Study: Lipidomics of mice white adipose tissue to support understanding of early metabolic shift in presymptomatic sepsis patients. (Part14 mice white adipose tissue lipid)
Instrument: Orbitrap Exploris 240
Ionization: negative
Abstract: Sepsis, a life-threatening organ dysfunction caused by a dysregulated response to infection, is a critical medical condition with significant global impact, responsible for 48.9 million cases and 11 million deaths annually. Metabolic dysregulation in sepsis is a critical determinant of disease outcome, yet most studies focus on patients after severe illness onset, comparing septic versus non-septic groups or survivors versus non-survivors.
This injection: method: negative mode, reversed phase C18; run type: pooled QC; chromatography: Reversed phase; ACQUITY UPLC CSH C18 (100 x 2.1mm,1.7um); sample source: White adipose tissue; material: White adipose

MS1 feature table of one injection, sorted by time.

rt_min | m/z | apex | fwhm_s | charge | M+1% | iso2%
1.45 | 243.054 | 4.0e5 | 4 | - | - | -
1.45 | 549.090 | 3.9e5 | 7 | - | - | -
1.45 | 201.071 | 3.7e5 | 5 | - | - | -
1.45 | 934.210 | 3.7e5 | 3 | - | - | -
1.46 | 1016.122 | 1.8e6 | 7 | - | - | -
1.46 | 645.992 | 1.1e6 | 8 | 1 | 44 | -
1.46 | 544.039 | 4.9e5 | 5 | - | - | -
1.46 | 502.859 | 3.7e5 | 6 | - | - | -
1.47 | 493.069 | 2.3e6 | 4 | 1 | 36 | 26
1.47 | 656.020 | 8.2e5 | 8 | - | - | -
1.47 | 621.957 | 6.1e5 | 6 | - | - | -
1.47 | 998.195 | 4.1e5 | 5 | - | - | -
1.47 | 595.015 | 3.8e5 | 10 | - | - | -
1.48 | 1012.127 | 3.4e6 | 7 | 1 | 89 | 108
1.48 | 580.087 | 2.4e6 | 8 | 1 | 29 | -
1.48 | 604.043 | 5.3e5 | 9 | - | - | -
1.48 | 645.072 | 5.1e5 | 8 | 1 | 36 | -
1.49 | 589.978 | 1.9e6 | 6 | 1 | 38 | -
1.49 | 647.990 | 6.9e5 | 8 | - | - | -
1.49 | 485.337 | 6.2e5 | 5 | - | - | -
1.49 | 623.955 | 6.0e5 | 8 | 1 | 41 | 58
1.49 | 621.092 | 5.8e5 | 8 | - | - | -
1.49 | 619.016 | 3.8e5 | 12 | 1 | 54 | -
1.50 | 387.097 | 1.4e6 | 4 | 1 | 26 | 21
1.50 | 594.014 | 7.6e5 | 10 | - | - | -
1.50 | 903.134 | 3.7e5 | 3 | - | - | -
1.51 | 678.978 | 1.1e6 | 3 | 1 | 28 | -
1.51 | 963.098 | 5.1e5 | 6 | 1 | 93 | -
1.52 | 299.026 | 1.1e6 | 5 | - | - | -
1.54 | 563.033 | 2.0e6 | 5 | 1 | 39 | 27
1.54 | 433.103 | 2.0e6 | 12 | 1 | 36 | 22
1.54 | 637.053 | 1.6e6 | 3 | 1 | 52 | 35
1.54 | 581.958 | 1.5e6 | 5 | 1 | 44 | 60
1.54 | 655.977 | 1.1e6 | 3 | 1 | 41 | 65
1.54 | 591.987 | 9.6e5 | 4 | 1 | 44 | 35
1.54 | 666.005 | 5.3e5 | 4 | 1 | 61 | 37
1.55 | 549.070 | 9.2e5 | 5 | 1 | 47 | 17
1.55 | 571.929 | 6.0e5 | 6 | 1 | 53 | 106
1.55 | 645.948 | 5.4e5 | 3 | 1 | 52 | 85
1.56 | 609.059 | 2.2e6 | 3 | 1 | 42 | 33
1.56 | 627.982 | 2.1e6 | 3 | 1 | 51 | 58
1.56 | 638.011 | 1.3e6 | 3 | 1 | 53 | 30
1.56 | 1041.077 | 3.4e5 | 3 | 1 | 76 | 58
1.57 | 575.070 | 1.3e6 | 4 | 1 | 43 | -
1.58 | 521.082 | 3.7e6 | 5 | 1 | 46 | 32
1.58 | 371.066 | 2.5e6 | 4 | 1 | 34 | 19
1.58 | 653.086 | 2.0e6 | 5 | 1 | 47 | -
1.58 | 609.035 | 1.5e6 | 3 | 1 | 35 | -
1.58 | 585.099 | 1.4e6 | 5 | 1 | 44 | 34
1.58 | 1054.126 | 1.1e6 | 5 | 1 | 94 | 80
1.58 | 1132.105 | 9.6e5 | 4 | 1 | 102 | 102
1.58 | 667.953 | 8.9e5 | 5 | 1 | 39 | 21
1.58 | 617.934 | 6.2e5 | 4 | 1 | 44 | 94
1.58 | 599.057 | 4.7e5 | 5 | 1 | 49 | 43
1.58 | 495.048 | 4.0e5 | 4 | 1 | 39 | 45
1.58 | 567.088 | 3.4e5 | 4 | 1 | 34 | -
1.59 | 673.987 | 3.4e6 | 4 | 1 | 49 | 64
1.59 | 663.958 | 2.4e6 | 5 | 1 | 48 | 92
1.59 | 684.015 | 1.9e6 | 3 | 1 | 53 | 36
1.59 | 602.089 | 5.9e5 | 5 | 1 | 45 | 30
1.63 | 436.283 | 6.3e5 | 5 | 1 | 28 | -
1.67 | 700.021 | 2.1e6 | 4 | 1 | 54 | 74
1.67 | 681.096 | 1.6e6 | 5 | 1 | 57 | 38
1.68 | 655.976 | 1.7e6 | 8 | 1 | 49 | 68
1.68 | 710.050 | 1.2e6 | 4 | 1 | 60 | 42
1.68 | 666.005 | 1.1e6 | 7 | 1 | 49 | 33
1.69 | 701.982 | 2.2e6 | 3 | 1 | 52 | 71
1.69 | 478.134 | 1.2e6 | 4 | 1 | 26 | 62
1.69 | 488.163 | 5.8e5 | 3 | 1 | 21 | 35
1.69 | 498.192 | 3.6e5 | 4 | 1 | 24 | -
1.70 | 521.082 | 2.6e6 | 3 | 1 | 49 | 31
1.70 | 691.953 | 2.3e6 | 4 | 1 | 52 | 105
1.70 | 695.948 | 8.6e5 | 4 | 1 | 43 | 24
1.70 | 712.010 | 7.8e5 | 3 | 1 | 55 | 43
1.70 | 683.921 | 5.7e5 | 5 | 1 | 42 | 50
1.70 | 681.924 | 4.2e5 | 5 | 1 | 52 | -
1.70 | 716.033 | 4.0e5 | 3 | 1 | 65 | 70
1.72 | 431.123 | 2.6e6 | 3 | 1 | 33 | 16
1.72 | 547.092 | 1.6e6 | 3 | 1 | 37 | 24
1.72 | 566.017 | 1.1e6 | 4 | 1 | 38 | 49
1.72 | 555.988 | 8.7e5 | 3 | 1 | 38 | 88
1.72 | 477.129 | 7.7e5 | 4 | - | - | -
1.73 | 637.054 | 1.9e6 | 7 | 1 | 52 | 34
1.73 | 645.948 | 9.4e5 | 7 | 1 | 51 | 93
1.73 | 649.944 | 3.4e5 | 7 | 1 | 36 | 16
1.74 | 533.040 | 1.3e6 | 4 | 1 | 42 | 23
1.74 | 551.965 | 7.0e5 | 5 | 1 | 41 | 59
1.74 | 541.936 | 4.5e5 | 4 | 1 | 40 | 61
1.74 | 561.994 | 4.4e5 | 4 | 1 | 34 | 23
1.76 | 514.111 | 4.8e5 | 4 | 1 | 26 | 95
1.79 | 606.038 | 3.7e6 | 9 | 1 | 46 | 29
1.79 | 594.014 | 3.8e5 | 9 | 1 | 45 | -
1.80 | 586.981 | 1.0e6 | 9 | - | - | -
1.80 | 588.979 | 8.2e5 | 9 | - | - | -
1.80 | 589.976 | 6.5e5 | 9 | 1 | 39 | -
1.80 | 210.950 | 6.0e5 | 28 | - | - | -
1.80 | 256.955 | 5.3e5 | 29 | - | - | -
1.81 | 445.079 | 8.7e5 | 5 | 1 | 28 | -
1.81 | 440.027 | 5.0e5 | 5 | 1 | 33 | 20
1.81 | 552.009 | 3.4e5 | 5 | 1 | 55 | 23
